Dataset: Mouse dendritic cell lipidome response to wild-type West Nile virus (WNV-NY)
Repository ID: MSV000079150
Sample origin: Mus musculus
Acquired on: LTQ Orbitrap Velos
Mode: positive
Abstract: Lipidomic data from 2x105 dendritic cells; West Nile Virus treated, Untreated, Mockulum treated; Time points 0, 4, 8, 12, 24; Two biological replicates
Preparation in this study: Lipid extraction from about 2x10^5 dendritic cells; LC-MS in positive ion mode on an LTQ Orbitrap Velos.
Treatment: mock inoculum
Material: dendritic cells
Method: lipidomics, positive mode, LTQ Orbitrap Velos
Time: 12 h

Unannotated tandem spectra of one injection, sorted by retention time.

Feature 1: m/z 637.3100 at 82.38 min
393.0898(583) / 525.1845(1814) / 581.2484(10000) / 637.3109(3889)

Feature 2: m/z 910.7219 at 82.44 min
283.8841(1146) / 332.1787(1749) / 347.1882(4024) / 529.8321(1535) / 608.6045(5206) / 614.9106(2275) / 623.7917(1903) / 651.4280(7025) / 664.0561(1228) / 691.4084(2975) /
773.0382(1764) / 801.1289(2323) / 823.9412(994) / 833.7937(4945) / 850.3380(1237) / 851.7278(1840) / 853.3944(3091) / 863.4377(2888) / 878.7289(1560) / 883.2334(2477) /
892.9442(10000) / 893.8215(3449)

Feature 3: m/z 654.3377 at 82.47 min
596.2985(439) / 598.3052(393) / 635.6310(250) / 637.2311(10000) / 638.0446(321)

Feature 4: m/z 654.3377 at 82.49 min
435.9495(253) / 595.6639(281) / 598.3713(1003) / 635.7839(288) / 636.5931(1741) / 637.3010(10000) / 638.1102(388)

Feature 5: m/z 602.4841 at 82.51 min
156.1387(5352) / 227.1855(1612) / 293.9355(1237) / 346.1303(1166) / 357.0944(1361) / 376.3907(1259) / 381.2270(1318) / 383.4320(1637) / 400.1075(1277) / 414.1785(1704) /
462.1137(2874) / 471.2812(1298) / 517.3931(1520) / 543.6921(2639) / 544.4418(1815) / 556.2150(1182) / 560.5325(1615) / 567.3121(6274) / 568.7910(2038) / 570.3750(1201) /
584.4999(7778) / 585.4460(10000)

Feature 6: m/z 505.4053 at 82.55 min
207.2133(695) / 209.1218(1041) / 217.2298(606) / 227.2203(370) / 235.1805(509) / 255.1070(338) / 261.2386(528) / 281.1014(732) / 283.1719(723) / 361.3406(304) /
391.2807(328) / 407.3836(688) / 417.3837(329) / 431.2226(339) / 445.3777(1472) / 457.7910(312) / 471.3337(696) / 478.3822(802) / 487.4264(4609) / 488.3309(10000) /
489.1622(875) / 496.9841(717)

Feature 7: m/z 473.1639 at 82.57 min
116.9690(2563) / 153.8714(560) / 185.2358(550) / 195.0378(10000) / 217.1742(586) / 237.0849(4182) / 320.7773(586) / 368.3033(578)

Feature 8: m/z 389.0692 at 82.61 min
107.9290(878) / 155.1859(647) / 163.1839(632) / 173.1608(448) / 233.0135(400) / 253.2277(383) / 277.3100(1087) / 293.2964(433) / 298.0604(508) / 301.3423(896) /
311.1530(734) / 328.3215(812) / 329.2852(456) / 333.2080(769) / 345.1614(1197) / 347.1451(701) / 353.3779(1821) / 357.3280(478) / 370.2955(1534) / 371.1767(10000) /
372.3348(5591) / 380.1030(1771)

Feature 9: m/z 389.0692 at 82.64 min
137.0982(533) / 139.1784(521) / 201.2544(402) / 208.1314(889) / 224.1932(727) / 266.1362(670) / 295.2761(675) / 304.3744(972) / 313.1040(771) / 316.2876(1199) /
317.3462(1237) / 319.6724(629) / 327.9391(429) / 328.9539(2452) / 333.1495(962) / 336.1056(440) / 347.1848(1132) / 353.1694(1929) / 355.1890(595) / 359.3878(432) /
371.3091(10000) / 372.2603(8184)

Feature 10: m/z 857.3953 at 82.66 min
193.0287(1917) / 237.1682(3000) / 336.2177(2231) / 435.9802(2513) / 529.6771(2332) / 551.5800(5426) / 561.6698(1939) / 574.5028(2901) / 581.5331(1996) / 598.7501(4108) /
601.6172(5408) / 755.7733(3217) / 758.0781(3848) / 780.2305(2838) / 792.7621(2585) / 798.7305(4058) / 799.7306(2913) / 801.7261(5794) / 828.9073(2269) / 838.8721(4639) /
839.8180(10000) / 848.3810(2076)

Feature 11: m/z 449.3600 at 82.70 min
99.0978(1556) / 141.0788(6855) / 142.1010(5093) / 143.1339(927) / 149.0298(507) / 150.0205(397) / 151.1094(235) / 166.9881(448) / 175.1480(261) / 185.1127(248) /
289.1666(3342) / 290.1116(10000) / 291.1985(7422) / 307.2074(1550) / 308.1551(2198) / 309.1748(2808) / 349.3824(320) / 389.2303(818) / 393.1024(489) / 407.4194(344) /
431.4228(1981) / 432.7341(435)

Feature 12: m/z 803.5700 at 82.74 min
184.1664(878) / 219.1301(10000) / 220.2122(7393) / 221.2200(1548) / 465.4227(457) / 522.3899(511) / 547.4380(503) / 561.3810(528) / 643.0236(544) / 671.5911(597) /
709.4661(611) / 730.0682(1020) / 730.7302(715) / 737.3739(442) / 743.6003(1599) / 745.7900(681) / 749.8663(432) / 768.1237(1096) / 784.6918(1506) / 785.6678(4941) /
786.5719(5986) / 787.3495(797)

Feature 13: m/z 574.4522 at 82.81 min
128.0598(2781) / 275.9828(861) / 303.2294(985) / 313.2805(951) / 317.3926(942) / 348.2398(905) / 357.2632(1118) / 374.0738(921) / 415.2327(831) / 434.2336(1180) /
447.4799(3232) / 490.5766(2844) / 497.7678(1736) / 514.4852(3215) / 515.4632(828) / 517.0204(1816) / 538.3549(2140) / 539.5451(2000) / 547.5034(1204) / 556.5396(10000) /
557.5431(5889) / 565.9696(1184)

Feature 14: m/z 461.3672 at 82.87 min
83.0670(814) / 141.0789(6362) / 149.0014(1403) / 155.1327(4954) / 183.0416(239) / 289.1008(10000) / 303.2125(8418) / 307.1323(3984) / 321.2242(2917) / 401.2644(298) /
443.4504(1305) / 444.2803(436)

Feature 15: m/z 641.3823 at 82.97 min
195.0325(10000) / 280.1874(1292) / 284.2872(1926) / 339.3369(1467) / 348.2383(1580) / 385.3744(1582) / 409.3110(1707) / 437.3398(1831) / 487.2848(1410) / 493.2806(1213) /
555.3147(1107) / 561.4583(1175) / 578.4551(1332) / 583.4434(1403) / 584.2662(2007) / 599.6273(2019) / 606.1110(1840) / 611.0510(1279) / 623.0159(4158) / 623.8717(4243) /
624.5615(2452) / 632.6985(1722)

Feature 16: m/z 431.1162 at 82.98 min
98.9852(10000) / 178.7882(227) / 195.0338(781) / 208.9550(2340) / 210.9525(1137) / 316.9286(1995) / 319.1069(349) / 361.0298(672) / 375.1761(348) / 390.6800(270) /
400.7055(227) / 413.0804(3000) / 425.2251(276)

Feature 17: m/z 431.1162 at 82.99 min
125.1665(356) / 209.0458(943) / 210.9778(637) / 237.0564(7134) / 270.1415(345) / 273.2614(338) / 289.3237(498) / 291.2964(299) / 311.3607(870) / 318.9330(7983) /
320.9503(10000) / 322.0677(305) / 343.0940(2214) / 357.1945(322) / 361.2908(407) / 371.2087(1133) / 375.1481(5063) / 387.4464(332) / 389.2911(394) / 413.1934(6323) /
414.1958(2028) / 422.7753(291)

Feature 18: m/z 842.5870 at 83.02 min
184.1049(4664) / 394.3044(1136) / 432.3854(1384) / 543.4290(1755) / 557.7195(2165) / 559.6893(1577) / 563.6147(1398) / 571.3314(1409) / 572.2657(1201) / 586.4773(1907) /
587.6973(3843) / 611.5721(2506) / 661.3514(1480) / 687.3502(1163) / 742.4836(1542) / 770.8827(1575) / 783.6655(1662) / 784.8391(1479) / 786.2311(3354) / 823.8928(2710) /
824.7897(10000) / 825.8796(2481)

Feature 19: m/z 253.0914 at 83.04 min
85.1216(499) / 97.0983(553) / 109.1228(567) / 118.9806(283) / 137.1217(346) / 139.1248(408) / 143.0119(272) / 151.1451(1023) / 169.1073(817) / 171.0994(541) /
175.0357(485) / 177.1450(1180) / 179.2288(475) / 192.9705(10000) / 195.0520(1328) / 197.2089(1483) / 207.2321(381) / 210.1961(839) / 211.0483(7988) / 217.2490(855) /
235.1198(8159) / 236.1884(287)

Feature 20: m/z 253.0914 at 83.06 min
95.1111(790) / 127.1089(481) / 133.0803(410) / 137.1174(228) / 151.0195(2017) / 169.0128(728) / 175.0695(710) / 176.9489(1204) / 183.1037(320) / 192.9582(10000) /
193.8981(472) / 195.0854(2522) / 197.1511(587) / 207.1466(1049) / 211.0745(8911) / 211.9726(621) / 214.0165(241) / 217.2128(948) / 221.2780(919) / 225.1452(443) /
235.2053(6055) / 236.2064(1306)

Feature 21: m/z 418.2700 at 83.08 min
139.1833(1288) / 154.1675(1539) / 166.1198(4442) / 191.1581(3015) / 237.2765(1748) / 242.2521(1836) / 251.2076(1557) / 280.2827(2203) / 316.0939(1833) / 331.0274(1630) /
342.1916(2122) / 353.1790(1513) / 358.2076(4240) / 361.1714(3097) / 362.2240(9282) / 373.3179(2004) / 377.2026(1370) / 384.2832(1644) / 390.0587(1341) / 400.2131(7011) /
401.2774(10000) / 402.0132(2088)

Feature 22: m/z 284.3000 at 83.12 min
96.0870(214) / 153.1909(252) / 158.1183(1692) / 172.1396(268) / 178.2024(251) / 247.1986(410) / 248.2630(1995) / 249.2538(5244) / 266.2676(4248) / 267.2753(10000)

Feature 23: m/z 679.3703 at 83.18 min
177.0802(504) / 253.0909(439) / 291.1559(458) / 293.0956(472) / 300.2933(471) / 309.1969(723) / 325.3406(717) / 416.3499(473) / 423.5057(583) / 427.2367(467) /
437.3653(537) / 452.2432(441) / 464.5223(1039) / 491.5162(632) / 493.6821(883) / 533.6042(412) / 535.6802(561) / 591.3491(434) / 605.5271(455) / 623.4791(483) /
662.0226(10000) / 662.9683(1526)

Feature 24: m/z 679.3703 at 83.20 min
229.0900(675) / 308.3359(506) / 313.1345(528) / 357.2097(597) / 369.2371(544) / 373.1094(1183) / 385.1461(693) / 393.3987(509) / 483.5641(856) / 501.1926(572) /
533.4558(940) / 549.2758(1224) / 579.8517(525) / 617.5626(1471) / 619.1669(980) / 631.4713(484) / 632.4902(739) / 645.8704(672) / 650.6060(517) / 661.4545(4430) /
662.5201(10000) / 674.6049(543)

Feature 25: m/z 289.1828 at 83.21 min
106.0879(666) / 116.9099(1645) / 121.0286(1280) / 125.0010(1011) / 144.9412(848) / 162.9747(1436) / 167.9524(473) / 172.9732(10000) / 173.9742(1232) / 174.9159(8564) /
174.9730(957) / 175.9165(860) / 177.0988(565) / 190.9846(828) / 192.9263(771) / 203.1051(528) / 214.9178(587) / 227.2883(591) / 229.0362(2543) / 242.2796(584) /
243.2188(578)

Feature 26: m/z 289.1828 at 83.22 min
77.0154(591) / 105.1089(525) / 107.0869(648) / 114.9907(1406) / 149.0779(588) / 162.9879(1102) / 173.0921(1072) / 176.1678(742) / 177.1133(688) / 182.9344(1222) /
191.1220(1511) / 203.1738(932) / 205.0823(623) / 211.1344(950) / 225.1550(770) / 229.2190(3101) / 230.1034(2720) / 246.1524(546) / 253.2758(1888) / 261.1637(504) /
271.3259(10000) / 272.2538(2159)

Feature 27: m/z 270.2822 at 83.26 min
158.1081(10000) / 210.1949(411) / 212.0714(279) / 214.0618(214) / 234.2840(837) / 238.2845(218) / 242.2573(432) / 253.2129(1438)

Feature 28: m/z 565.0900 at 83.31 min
215.1272(529) / 222.9312(213) / 271.1979(548) / 279.0723(314) / 281.2752(1242) / 299.3670(592) / 309.3056(1181) / 310.3419(381) / 327.3873(502) / 335.1440(1304) /
371.1785(4109) / 435.4131(242) / 453.1757(746) / 503.4954(212) / 507.5021(448) / 509.2017(10000) / 510.2985(283) / 546.6369(759) / 547.5956(1908) / 548.4614(514)

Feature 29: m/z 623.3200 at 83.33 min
242.1727(396) / 243.2249(345) / 271.0952(384) / 272.2742(674) / 273.1398(626) / 279.1066(457) / 335.2769(425) / 336.2505(841) / 337.1472(728) / 361.0986(1324) /
387.2196(370) / 417.1297(9478) / 429.0780(1021) / 434.2954(555) / 435.2129(792) / 455.1885(370) / 510.3139(1377) / 511.2719(3044) / 565.3051(555) / 566.3387(2465) /
567.2902(10000) / 605.5660(665)

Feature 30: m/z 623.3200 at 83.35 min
241.2764(433) / 242.2127(371) / 243.2346(403) / 271.2496(321) / 272.1484(925) / 273.2646(532) / 280.1349(285) / 335.2387(729) / 336.2476(875) / 337.2495(787) /
361.1486(1602) / 417.1404(8301) / 429.0970(756) / 434.1751(914) / 435.1880(350) / 510.2316(1219) / 511.2154(2622) / 565.3641(332) / 566.3638(2201) / 567.2922(10000) /
605.5096(1071) / 606.6481(356)
